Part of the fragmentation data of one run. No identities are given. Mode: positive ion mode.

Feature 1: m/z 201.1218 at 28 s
major [> 30 %]: 201.1239 142.0356 159.9696 | moderate [5–30 %]: 98.9770 141.0069 141.0522 142.0271 158.9971

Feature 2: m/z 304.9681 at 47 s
major [> 30 %]: 304.9703 222.9685 | moderate [5–30 %]: 222.9601 222.9538

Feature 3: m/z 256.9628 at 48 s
major [> 30 %]: 256.9639 | moderate [5–30 %]: 98.9786

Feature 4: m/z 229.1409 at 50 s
major [> 30 %]: 229.1375 229.1418 | moderate [5–30 %]: 59.0633

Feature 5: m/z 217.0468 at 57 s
major [> 30 %]: 158.0102 158.0155 217.0466 | moderate [5–30 %]: 158.0191 98.9800 157.0260 111.1144

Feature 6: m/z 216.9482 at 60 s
major [> 30 %]: 158.0100 158.0065 216.9465 | moderate [5–30 %]: 98.9813 158.0189 98.9743 129.1233 173.0782

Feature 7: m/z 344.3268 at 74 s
major [> 30 %]: 327.1982 327.2059 344.3228 327.0730 344.3280 | moderate [5–30 %]: 59.0613

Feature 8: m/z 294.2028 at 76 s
major [> 30 %]: 221.1163 221.1205 277.1830 221.1247 294.2014 221.1058 | moderate [5–30 %]: 277.1736 277.1666 | minor [≤ 5 %]: 59.0613

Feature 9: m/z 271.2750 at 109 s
major [> 30 %]: 59.0633 133.0980 142.0810 145.0248 145.0997

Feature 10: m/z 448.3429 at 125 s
major [> 30 %]: 448.3450 448.3390 | moderate [5–30 %]: 149.0235 85.1053 119.0910 252.1423 313.2798 334.3517 340.2159 343.9502 344.0026 344.0551 348.6935 362.8600 363.0915

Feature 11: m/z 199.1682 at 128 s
major [> 30 %]: 158.0136 111.1203 199.1711 111.1173 111.1143 | moderate [5–30 %]: 98.9799 157.9763 158.0047 158.0225 98.9743 69.0734 171.1135

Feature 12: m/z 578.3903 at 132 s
major [> 30 %]: 520.3281 520.3410 520.3474 578.3967 520.3571 | moderate [5–30 %]: 520.3184 502.3318 519.1395 | minor [≤ 5 %]: 130.1574

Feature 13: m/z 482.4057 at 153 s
major [> 30 %]: 482.4059 465.3763 | moderate [5–30 %]: 465.3701 465.3885 283.1703 465.3549

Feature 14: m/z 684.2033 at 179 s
major [> 30 %]: 684.2036 684.2109 | minor [≤ 5 %]: 104.1094

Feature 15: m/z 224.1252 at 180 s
major [> 30 %]: 224.1286 224.1243 | moderate [5–30 %]: 165.0562 207.1579 207.1538 208.0333 | minor [≤ 5 %]: 58.0688 145.9334

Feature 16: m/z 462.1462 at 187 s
major [> 30 %]: 462.1479 445.1161 445.1251 | moderate [5–30 %]: 341.0134 429.0859 429.0625

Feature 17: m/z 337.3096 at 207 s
major [> 30 %]: 59.0633 | moderate [5–30 %]: 254.1495 58.8919 279.0934

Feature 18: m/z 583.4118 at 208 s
major [> 30 %]: 583.4167 583.4099 | moderate [5–30 %]: 565.4024 523.1945 | minor [≤ 5 %]: 95.0872 523.2300 523.2591 523.3076 523.8120 530.2960 539.2189 539.9606 540.0263 542.3633 547.3961 565.3721

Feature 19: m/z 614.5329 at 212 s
major [> 30 %]: 317.2685 614.5309 317.2610 317.2560 299.2583 299.2705 597.5056 281.2385 281.2527 | moderate [5–30 %]: 526.9461

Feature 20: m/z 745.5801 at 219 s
major [> 30 %]: 745.5882 745.5766 | moderate [5–30 %]: 728.5572 357.3365 368.3003

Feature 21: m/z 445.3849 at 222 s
major [> 30 %]: 59.0613 445.3783 59.0657 341.0238

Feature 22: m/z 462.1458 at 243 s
major [> 30 %]: 445.1189 445.1278 445.1338 462.1445 462.1506 429.0885 445.1397 445.1040 | moderate [5–30 %]: 429.0973 341.0158 429.0739 445.0891

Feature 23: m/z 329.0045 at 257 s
major [> 30 %]: 329.0019 | moderate [5–30 %]: 252.9931 251.0037 252.9999 174.9868 174.9905 98.9827 174.9943 176.9848 176.9886 250.9903 252.9864

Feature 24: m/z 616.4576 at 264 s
major [> 30 %]: 616.4653 | moderate [5–30 %]: 572.2416 607.9354 89.0564

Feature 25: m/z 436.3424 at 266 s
major [> 30 %]: 436.3426 391.2839 419.3694 419.3810 | moderate [5–30 %]: 391.2895 391.2727 391.2783 419.3550 377.1326 89.0606 279.1573 391.2560

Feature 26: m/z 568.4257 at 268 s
major [> 30 %]: 568.4330 | moderate [5–30 %]: 551.4427 476.3738 476.3522

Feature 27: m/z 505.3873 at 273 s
major [> 30 %]: 505.3949 505.3854 | moderate [5–30 %]: 496.8678 496.8741 496.8899 59.0632 496.8552 497.3687

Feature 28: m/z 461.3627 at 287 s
major [> 30 %]: 461.3588 461.3679 452.8434 | moderate [5–30 %]: 452.8524 429.0891 453.3667 318.1928 444.3328 445.1194 453.3546

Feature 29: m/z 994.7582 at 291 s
major [> 30 %]: 994.7466 994.7599 994.7689 | moderate [5–30 %]: 949.7429 | minor [≤ 5 %]: 369.3585 572.8606 932.9106

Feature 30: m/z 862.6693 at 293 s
major [> 30 %]: 862.6785 862.6660 | moderate [5–30 %]: 177.1050 177.1182 756.8026 756.9619 774.8114

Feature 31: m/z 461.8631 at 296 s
major [> 30 %]: 445.1223 445.1104 445.1044 453.3545 461.8625 | moderate [5–30 %]: 429.0948 177.1089

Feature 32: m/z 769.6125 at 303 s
major [> 30 %]: 769.6213 769.6135 769.6057 | moderate [5–30 %]: 59.0654

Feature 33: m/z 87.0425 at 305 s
major [> 30 %]: 87.0453 59.0580 59.0482 | moderate [5–30 %]: 58.8963 59.0634 69.0699 69.0781 70.0302 70.0681

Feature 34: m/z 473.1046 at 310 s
major [> 30 %]: 473.1043 473.1105 | moderate [5–30 %]: 59.0602

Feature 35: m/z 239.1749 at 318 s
major [> 30 %]: 89.0617 177.1106 84.0772 133.0833 155.0877 163.0760 180.9768 197.0907 | moderate [5–30 %]: 222.1254

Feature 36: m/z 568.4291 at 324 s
major [> 30 %]: 568.4288 | moderate [5–30 %]: 551.4485 551.3191 | minor [≤ 5 %]: 59.0698

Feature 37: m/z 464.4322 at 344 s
major [> 30 %]: 447.4020 464.4282 447.3930 | moderate [5–30 %]: 447.1061 447.1181

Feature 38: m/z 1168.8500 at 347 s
major [> 30 %]: 1168.8345 1168.8635 1168.8490 | minor [≤ 5 %]: 286.1809 927.4214 1064.9391 1067.2457 1067.7443 1069.8552 1077.6610 1106.3888 1106.7601 1106.8541

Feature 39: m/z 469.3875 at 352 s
major [> 30 %]: 469.3865 469.3926 | minor [≤ 5 %]: 88.1135 89.0550 348.9964 357.3629 363.1177

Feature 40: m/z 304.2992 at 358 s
major [> 30 %]: 199.1655 199.1714 111.1189 113.0575 287.2202 304.2978 287.1531 | moderate [5–30 %]: 287.2154

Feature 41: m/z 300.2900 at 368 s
major [> 30 %]: 283.1683 283.1778 | moderate [5–30 %]: 300.2907 133.0819 300.2858 177.1072 239.1469 283.2586

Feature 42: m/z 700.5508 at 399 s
major [> 30 %]: 700.5503 700.5577 | minor [≤ 5 %]: 59.0644

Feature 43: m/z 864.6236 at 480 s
major [> 30 %]: 864.6220 806.5657 806.5858 806.5738 806.5417

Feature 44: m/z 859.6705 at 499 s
major [> 30 %]: 801.6265 801.6105 801.6185 859.6736 801.5865 801.6385 801.5945 | moderate [5–30 %]: 801.6506 801.5786

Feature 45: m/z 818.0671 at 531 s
major [> 30 %]: 807.5592 818.0645 818.0767 807.5672 806.5718 806.5919 807.5873 | moderate [5–30 %]: 806.5598 807.6033

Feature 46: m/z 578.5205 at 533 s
major [> 30 %]: 578.5140 578.5208 | moderate [5–30 %]: 88.1112 282.2757 301.1539 325.0298 477.1403 496.2245 516.7585 519.3344 520.2911 520.3201 556.7157 561.5668 576.7211

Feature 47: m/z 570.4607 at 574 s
major [> 30 %]: 570.4531 570.4598 | moderate [5–30 %]: 205.1619 553.4457 120.0925 359.0966 406.3140 417.3355

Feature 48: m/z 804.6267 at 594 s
major [> 30 %]: 746.5587 804.6306 746.5702 746.5509 804.6385 746.5895 | moderate [5–30 %]: 746.5393

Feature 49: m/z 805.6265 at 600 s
major [> 30 %]: 805.6234 747.5652 747.5845 747.5536 766.5672

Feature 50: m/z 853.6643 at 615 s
major [> 30 %]: 853.6557 795.6086 853.6639 795.6006 853.6722 795.6166 795.5927 795.5807 | moderate [5–30 %]: 794.6046 794.5887 794.6126 795.6445

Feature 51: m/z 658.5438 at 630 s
major [> 30 %]: 658.5374 658.5446 | moderate [5–30 %]: 337.2694 641.5135 337.2798 361.2681 269.2215 287.2435 497.3786

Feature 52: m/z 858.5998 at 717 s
major [> 30 %]: 858.6050 858.5884 | moderate [5–30 %]: 800.5947 800.6227

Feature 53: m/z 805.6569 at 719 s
major [> 30 %]: 747.5991 805.6504 805.6664 747.6261 747.6107 747.5913 747.5836 | moderate [5–30 %]: 746.6027

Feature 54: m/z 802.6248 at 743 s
major [> 30 %]: 802.6160 802.6280 802.6360 | moderate [5–30 %]: 774.6561 800.1322

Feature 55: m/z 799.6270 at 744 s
major [> 30 %]: 799.6268 799.6188 | minor [≤ 5 %]: 184.0673

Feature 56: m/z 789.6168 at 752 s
major [> 30 %]: 789.6146 789.6066 789.6225 | minor [≤ 5 %]: 117.1165 184.0713 730.0191 730.1603 739.2328 745.4189 761.5488

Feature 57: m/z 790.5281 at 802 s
major [> 30 %]: 790.5361 790.5202 790.5003 790.6036 790.5837 790.5956 790.5082 790.5639 790.6195 790.5480 790.6274 790.6473 790.6354 | moderate [5–30 %]: 790.6672 790.4884 790.4646

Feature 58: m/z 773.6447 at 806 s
major [> 30 %]: 773.6415 773.6336 | moderate [5–30 %]: 184.0714

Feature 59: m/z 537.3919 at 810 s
major [> 30 %]: 537.3969 537.3871 | moderate [5–30 %]: 520.1392 282.0430

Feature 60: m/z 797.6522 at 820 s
major [> 30 %]: 797.6505 797.6584 797.6425 | moderate [5–30 %]: 288.1997

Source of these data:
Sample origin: Homo sapiens
Preparation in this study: Plasma lipid extraction; UPLC (ACQUITY H-Class) coupled to TripleTOF 5600 mass spectrometer.
Sample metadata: material: plasma
Dataset: Comparable plasma lipid changes in patients with high-grade cervical intraepithelial neoplasia and patients with cervical cancer
